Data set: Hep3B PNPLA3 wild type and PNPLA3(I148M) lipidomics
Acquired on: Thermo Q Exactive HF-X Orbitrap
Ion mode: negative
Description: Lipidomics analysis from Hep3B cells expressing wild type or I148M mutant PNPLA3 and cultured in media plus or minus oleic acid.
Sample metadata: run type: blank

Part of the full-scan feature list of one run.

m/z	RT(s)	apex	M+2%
451.4159	582	3.5e4	-
430.9287	582	2.3e4	-
510.4973	582	2.1e4	-
791.0497	583	5.3e4	-
869.0037	583	4.9e4	-
790.0560	583	3.5e4	-
497.4578	583	2.9e4	-
703.5909	583	2.2e4	-
233.1544	583	2.2e4	-
807.0127	583	2.1e4	-
1087.1263	584	4.4e4	-
800.0867	584	2.5e4	-
550.8639	584	2.4e4	-
269.2120	584	2.2e4	-
213.9105	584	2.0e4	-
723.0633	585	4.6e4	-
481.4266	585	2.4e4	-
315.2540	585	2.0e4	-
872.0026	585	2.0e4	-
280.9454	586	6.9e4	-
691.1008	586	3.0e4	-
221.1544	586	2.1e4	-
728.6036	587	2.3e4	-
508.8759	587	2.3e4	-
761.0202	588	2.4e4	-
1088.1270	589	4.4e4	-
704.0943	589	2.1e4	-
687.1037	590	6.1e4	-
721.0653	590	5.5e4	-
215.1379	590	2.3e4	-
861.5928	590	2.0e4	-
1064.2287	591	5.8e4	-
727.6002	591	4.6e4	-
689.1020	591	4.3e4	-
409.3685	591	4.3e4	-
242.4976	591	3.6e4	-
825.0110	591	3.5e4	-
753.0289	591	3.1e4	-
834.0479	591	2.8e4	-
987.1535	591	2.6e4	-
236.1052	591	2.5e4	-
827.0090	591	2.2e4	-
685.1067	592	4.5e4	-
248.9526	592	3.8e4	-
887.0037	592	3.2e4	-
209.0666	592	3.0e4	-
738.0555	592	2.8e4	-
302.8285	592	2.8e4	-
235.9308	592	2.6e4	-
486.0034	592	2.6e4	-
463.4160	592	2.5e4	-
371.0095	592	2.4e4	-
362.8756	592	2.3e4	-
230.9859	592	2.2e4	-
773.0517	592	2.1e4	-
241.0563	593	5.7e4	-
1085.1245	593	5.3e4	-
427.3793	593	4.8e4	-
1081.1099	593	3.6e4	94
836.0450	593	3.4e4	-
271.2281	593	3.1e4	-
819.0161	593	3.0e4	-
207.9307	593	2.9e4	-
212.9847	593	2.5e4	-
783.0570	593	2.4e4	-
788.9869	593	2.2e4	-
246.0925	594	2.3e4	-
285.2073	594	2.3e4	-
831.0493	595	2.6e4	-
947.1833	599	2.8e4	-
841.5778	601	2.3e4	-
1007.1673	601	2.0e4	-
815.5626	603	3.2e4	-
335.9554	603	2.2e4	-
871.1844	604	4.8e4	62
1005.1707	604	2.4e4	-
214.1955	605	3.3e4	-
1006.1707	605	2.6e4	-
872.0032	605	2.1e4	-
229.1443	606	2.1e4	-
803.0782	608	5.2e4	-
259.9360	608	3.6e4	-
861.5922	608	3.3e4	-
1199.1221	611	4.2e4	-
1085.1292	611	3.8e4	86
802.0840	615	3.3e4	-
702.0972	615	2.2e4	-
840.6224	616	2.0e4	-
934.9913	616	2.0e4	-
742.6320	617	3.3e4	-
932.9934	617	2.9e4	-
683.1096	617	2.4e4	-
989.1392	617	2.0e4	-
704.0945	618	2.4e4	-
792.0529	618	2.0e4	-
853.0419	619	3.4e4	-
865.0142	619	2.5e4	-
799.0850	620	6.5e4	-
509.4032	620	2.2e4	-
214.1974	621	5.7e4	-
899.0322	621	3.7e4	-
451.4158	621	3.5e4	-
510.4973	621	2.8e4	-
756.0949	621	2.7e4	-
619.4672	621	2.6e4	-
272.8609	621	2.5e4	-
812.5863	621	2.2e4	-
523.4736	621	2.1e4	-
243.1237	621	2.1e4	-
789.0532	622	6.5e4	-
815.0863	622	3.7e4	-
740.0529	622	1.9e4	-
839.6192	623	3.3e4	-
793.0467	623	2.5e4	-
553.5209	623	2.0e4	-
821.0159	623	3.6e4	-
1347.1369	623	2.8e4	-
829.5403	623	2.3e4	-
473.2827	623	2.1e4	-
524.5129	623	2.0e4	-
274.0881	623	2.0e4	-
753.0946	624	6.8e4	-
227.0923	624	2.4e4	-
387.1030	624	2.2e4	-
755.0915	625	6.3e4	-
839.0374	625	3.3e4	-
715.6126	625	3.0e4	-
847.6003	625	2.3e4	-
953.1235	625	2.2e4	-
750.6264	625	2.1e4	-
257.1760	625	2.1e4	-
763.5369	626	3.4e4	-
730.5808	626	2.5e4	-
576.8637	626	2.4e4	-
270.8602	626	2.2e4	-
521.4574	626	2.0e4	-
722.5880	627	7.1e4	-
795.5886	627	6.8e4	-
787.0557	627	5.8e4	-
727.6003	627	4.3e4	-
730.6575	627	2.4e4	-
221.1544	627	2.3e4	-
536.8845	627	2.2e4	-
855.0393	627	2.0e4	-
743.5960	628	4.8e4	-
797.0876	628	3.7e4	-
930.9958	628	3.3e4	-
901.0283	628	2.7e4	-
555.4247	628	2.1e4	-
759.0859	628	2.1e4	-
841.5982	629	4.6e4	-
897.5967	629	3.8e4	-
313.2385	629	2.7e4	-
551.5413	629	2.1e4	-
742.5939	630	5.4e4	-
229.9056	630	4.9e4	-
757.0887	630	4.1e4	-
864.0761	630	3.6e4	-
849.0474	630	3.1e4	-
805.0754	630	2.6e4	-
749.6140	630	2.5e4	-
463.4159	630	2.1e4	-
824.6273	631	7.3e4	-
800.6124	631	6.7e4	-
368.9616	631	3.6e4	-
510.4972	631	2.7e4	-
781.0600	631	2.3e4	-
271.2280	631	2.3e4	-
349.8748	631	2.1e4	-
764.6076	631	2.0e4	-
846.5997	632	6.3e4	-
727.6419	632	5.5e4	-
1085.1286	632	2.8e4	-
862.0793	632	2.6e4	-
509.4579	632	2.4e4	-
235.9313	632	2.3e4	-
537.4888	632	2.1e4	-
569.4031	632	2.1e4	-
711.6535	633	4.7e4	-
897.0344	633	4.2e4	-
796.5908	633	3.7e4	-
401.0825	633	3.4e4	-
262.9761	633	2.5e4	-
378.9847	633	2.4e4	-
371.0096	633	2.3e4	-
468.8968	633	2.1e4	-
845.5353	633	2.0e4	-
656.8856	633	2.0e4	-
210.9688	634	3.8e4	-
749.0964	634	3.7e4	-
867.0079	634	3.6e4	-
831.0496	634	2.6e4	-
766.1255	634	2.6e4	-
210.8837	634	2.3e4	-
737.0919	634	2.2e4	-
629.4438	634	2.1e4	-
727.0604	634	2.1e4	-
214.2005	634	5.5e4	-
212.9645	634	4.8e4	-
823.0137	634	4.4e4	-
895.0374	634	3.3e4	-
825.6293	634	3.0e4	-
650.8684	634	2.3e4	-
863.0739	635	5.8e4	-
744.5952	635	3.2e4	-
765.5343	635	3.1e4	-
297.0592	635	2.8e4	-
728.6042	635	2.4e4	-
524.5133	635	2.1e4	-
819.0181	636	2.7e4	-
755.0254	636	2.5e4	-
1083.1851	636	2.0e4	-
800.0871	637	3.5e4	-
811.5826	637	3.2e4	-
272.8608	637	2.9e4	-
756.0942	637	2.3e4	-
553.4840	637	2.0e4	-
1079.1886	638	6.2e4	91
966.1958	638	4.7e4	-
965.1958	638	4.3e4	-
1199.1213	638	3.6e4	-
1087.1279	638	3.1e4	-
893.1566	638	2.2e4	-
794.6323	639	3.5e4	-
1086.1303	639	2.7e4	-
1352.1395	639	2.1e4	-
315.2541	639	2.0e4	-
299.2593	640	2.2e4	-
865.0154	641	2.0e4	-
865.0710	644	4.5e4	-
765.1238	644	4.3e4	-
827.1156	644	2.9e4	-
1351.1373	644	2.0e4	-
885.0060	644	2.0e4	-
793.0452	645	2.9e4	-
212.9987	645	2.5e4	-
816.5644	645	2.0e4	-
721.1301	646	3.9e4	-
717.1347	646	3.8e4	-
245.9834	646	2.8e4	-
473.2825	646	2.5e4	-
372.9015	646	2.2e4	-
521.4580	646	2.0e4	-
785.0566	647	4.1e4	-
250.9644	647	2.7e4	-
783.1221	647	2.4e4	-
861.0762	648	4.9e4	-
280.9831	648	3.3e4	-
213.9105	648	2.8e4	-
723.1270	648	2.8e4	-
508.8761	648	2.6e4	-
240.0588	648	2.4e4	-
537.4344	648	2.3e4	-
498.9169	648	2.1e4	-
456.4143	649	4.6e4	-
1137.2450	649	3.2e4	-
715.1358	649	2.1e4	-
821.0783	649	2.0e4	-
441.3952	650	4.7e4	-
713.1381	650	3.1e4	-
742.5939	650	2.9e4	-
846.6001	651	4.1e4	-
242.4977	651	3.0e4	-
536.8846	651	2.4e4	-
527.4673	651	2.3e4	-
743.1404	652	5.7e4	-
214.1978	652	5.7e4	-
851.0450	652	3.7e4	-
1093.3113	652	3.3e4	-
817.0834	653	4.5e4	-
769.1187	653	2.8e4	-
239.0923	653	2.8e4	-
781.1247	653	2.6e4	-
719.1331	654	4.6e4	-
727.6005	654	4.1e4	-
783.0563	654	2.9e4	-
371.0098	654	2.8e4	-
207.9307	654	2.0e4	-
864.0752	655	2.9e4	-
212.9987	655	2.8e4	-
356.9984	655	2.2e4	-
732.6254	655	4.5e4	-
313.2384	655	3.1e4	-
624.8689	655	2.8e4	-
299.2596	655	2.1e4	-
791.0486	656	3.4e4	-
326.1873	656	3.1e4	-
567.5363	656	3.0e4	-
213.9104	656	2.9e4	-
1202.1225	656	2.7e4	-
269.2124	656	2.6e4	-
481.4268	656	2.3e4	-
727.6424	657	4.7e4	-
749.0963	657	4.5e4	-
243.1601	657	4.1e4	-
302.8286	657	3.4e4	-
655.1401	657	2.9e4	-
235.9309	657	2.4e4	-
751.0952	658	4.7e4	-
521.4939	658	2.9e4	-
556.8808	658	2.8e4	-
215.1380	658	2.4e4	-
211.0972	658	2.4e4	-
280.9665	658	2.2e4	-
209.0666	659	5.4e4	-
1072.1686	659	4.9e4	-
437.4000	659	4.2e4	-
689.1018	659	4.2e4	-
296.9812	659	3.7e4	-
1137.2448	659	3.7e4	-
747.0988	659	3.2e4	-
430.9294	659	2.8e4	-
440.8888	659	2.7e4	-
473.2824	659	2.6e4	-
1157.1263	660	4.3e4	-
1138.2466	660	4.2e4	-
651.1460	660	3.9e4	-
302.8333	660	3.4e4	-
463.4158	660	3.2e4	-
701.6161	660	2.4e4	-
537.4888	660	2.4e4	-
315.2541	660	2.4e4	-
294.9820	660	2.2e4	-
817.0843	661	5.2e4	-
262.9762	661	3.4e4	-
515.4682	661	2.5e4	-
486.0025	663	2.7e4	-
800.6126	664	3.6e4	-
853.0418	664	2.7e4	-
800.0873	665	2.4e4	-
210.8837	665	2.3e4	-
930.9970	665	2.2e4	-
536.8845	665	2.0e4	-
1201.1214	665	4.3e4	-
1199.1226	665	3.8e4	-
1145.1525	665	2.6e4	-
805.0767	665	2.0e4	-
1029.1603	666	3.7e4	-
757.0886	666	2.9e4	-
836.0451	666	2.5e4	-
797.0880	666	2.0e4	-
867.0087	666	2.0e4	-
767.1208	667	5.1e4	-
1073.1662	667	4.1e4	-
1071.1677	667	3.9e4	-
765.5339	667	2.2e4	-
742.5944	668	2.2e4	-
811.5822	669	3.1e4	-
869.0053	669	2.8e4	-
629.4438	669	2.2e4	-
795.5882	670	4.5e4	-
597.4350	670	2.0e4	-
1030.1597	671	2.3e4	-
1079.1878	672	3.5e4	-
1081.1866	672	2.2e4	-
647.4095	673	2.1e4	-
770.5753	675	3.3e4	-
851.0450	675	2.6e4	-
207.9308	676	2.7e4	-
621.4826	677	5.1e4	-
866.0736	677	2.1e4	-
212.8815	677	2.1e4	-
834.5299	679	3.8e4	-
553.4968	679	3.4e4	-
867.0681	679	2.2e4	-
895.0373	680	2.9e4	-
743.6339	680	3.3e4	-
1349.1389	680	2.3e4	-
901.0299	681	2.3e4	-
885.5506	683	4.5e4	-
1229.2062	683	2.5e4	-
440.8889	683	2.4e4	-
1231.2047	683	2.9e4	-
359.0709	683	2.3e4	-
764.5242	685	2.5e4	-
537.4344	685	2.3e4	-
1351.1369	686	2.6e4	-
835.5341	686	2.1e4	-
553.5208	687	2.1e4	-
438.4035	687	2.0e4	-
297.0592	689	3.2e4	-
213.9106	690	2.7e4	-
1350.1385	690	2.2e4	-
760.5142	691	4.4e4	-
468.8968	691	2.0e4	-
618.8516	692	2.3e4	-
509.4031	692	2.2e4	-
499.1567	693	2.0e4	-
781.1254	694	3.2e4	-
815.5620	694	3.1e4	-
893.1564	694	2.6e4	-
812.5852	694	2.1e4	-
1030.1920	694	2.0e4	-
786.5299	695	2.9e4	-
1015.1996	695	2.5e4	-
761.5179	695	2.3e4	-
214.2033	695	3.0e4	-
644.8514	696	2.1e4	-
816.5655	696	2.1e4	-
1141.1545	697	6.4e4	-
